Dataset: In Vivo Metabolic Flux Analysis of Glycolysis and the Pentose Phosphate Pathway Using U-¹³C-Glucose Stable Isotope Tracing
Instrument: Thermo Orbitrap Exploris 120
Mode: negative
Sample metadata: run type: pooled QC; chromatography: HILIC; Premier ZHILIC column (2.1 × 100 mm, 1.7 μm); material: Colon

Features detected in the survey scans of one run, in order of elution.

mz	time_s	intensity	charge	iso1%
137.8918	322	4.8e4	-	-
73.0295	322	2.5e5	-	-
129.0193	322	2.0e5	-	-
74.0247	322	1.5e5	-	-
114.9341	322	1.4e5	-	-
154.0621	322	1.3e5	1	8
112.9856	322	1.0e5	-	-
146.9659	322	6.1e4	-	-
142.9985	322	2.1e4	-	-
114.9344	323	1.2e5	-	-
115.9207	323	1.2e5	-	-
112.9859	323	1.1e5	-	-
85.0295	323	9.0e4	-	-
85.9996	323	2.9e4	-	-
156.9597	323	2.7e4	-	-
101.9337	323	2.1e4	-	-
110.0248	323	1.9e4	-	-
104.0129	324	1.1e5	-	-
152.9958	325	2.2e4	-	-
104.0128	326	1.6e5	-	-
109.0156	326	1.4e5	-	-
103.0176	326	4.5e4	-	-
121.0156	326	2.2e5	-	-
103.0037	326	1.5e5	1	5
87.0451	327	1.3e5	-	-
92.0128	327	1.0e5	-	-
111.0200	327	8.4e4	-	-
122.0346	327	5.0e4	-	-
79.9573	327	1.6e5	1	8
106.9809	327	1.2e5	-	-
139.0071	327	2.1e4	-	-
113.0244	328	6.8e4	-	-
98.9490	328	6.6e4	-	-
100.9880	328	4.0e4	-	-
103.0037	328	2.1e5	-	-
87.0087	328	2.0e5	-	-
80.9651	328	1.6e5	-	-
136.0332	328	1.0e5	-	-
154.0179	328	9.2e4	-	-
98.0248	328	4.1e4	-	-
138.0032	328	3.1e4	-	-
148.0331	328	1.2e5	-	-
103.0400	329	1.9e5	1	10
82.9541	329	3.3e4	-	-
156.0301	329	3.0e4	-	-
128.0353	329	2.5e5	-	-
116.0352	329	2.4e4	-	-
96.0203	330	2.5e5	-	-
104.0131	330	1.2e5	-	-
87.0087	330	2.0e5	-	-
84.9906	330	1.9e5	-	-
114.0560	330	7.2e4	-	-
76.9700	330	4.5e4	-	-
104.0128	331	1.5e5	-	-
135.8947	331	1.1e5	1	8
112.9856	331	1.1e5	-	-
122.0345	331	5.1e4	-	-
78.9189	331	4.7e4	-	-
157.0118	331	2.7e4	-	-
114.0197	331	2.5e4	-	-
117.9287	331	2.5e5	1	9
74.0247	331	1.5e5	-	-
80.9168	331	5.4e4	-	-
115.9207	331	5.0e4	-	-
138.9800	331	2.8e4	-	-
145.0618	331	2.3e4	-	-
154.9473	331	2.1e4	-	-
99.9257	331	9.7e4	-	-
118.9269	331	6.8e4	-	-
87.0087	332	2.1e5	1	4
116.0354	332	4.3e4	-	-
74.0247	332	1.4e5	-	-
100.9336	332	7.5e4	-	-
131.0347	332	1.9e4	-	-
105.0193	333	5.1e4	-	-
94.0299	333	2.1e4	-	-
80.0016	333	2.7e5	-	-
136.9912	334	2.5e4	-	-
135.0245	334	9.2e4	-	-
98.9558	335	3.4e4	-	-
98.9734	335	3.3e4	-	-
85.0043	335	2.4e5	-	-
105.0193	335	1.6e5	-	-
111.0199	335	8.5e4	-	-
154.9821	336	2.6e4	-	-
152.0024	336	2.3e4	-	-
135.9450	336	2.1e4	-	-
154.0274	336	2.6e4	-	-
158.9253	336	2.6e5	-	-
98.9558	336	8.5e4	-	-
97.9737	336	7.2e4	-	-
97.9595	336	2.2e4	-	-
84.9906	337	2.3e5	-	-
108.0315	337	1.1e5	-	-
158.9159	337	3.2e4	-	-
130.0284	337	3.0e4	-	-
123.0312	337	2.5e4	-	-
94.0158	337	2.4e4	-	-
127.9893	337	1.9e4	-	-
85.0043	337	2.6e5	-	-
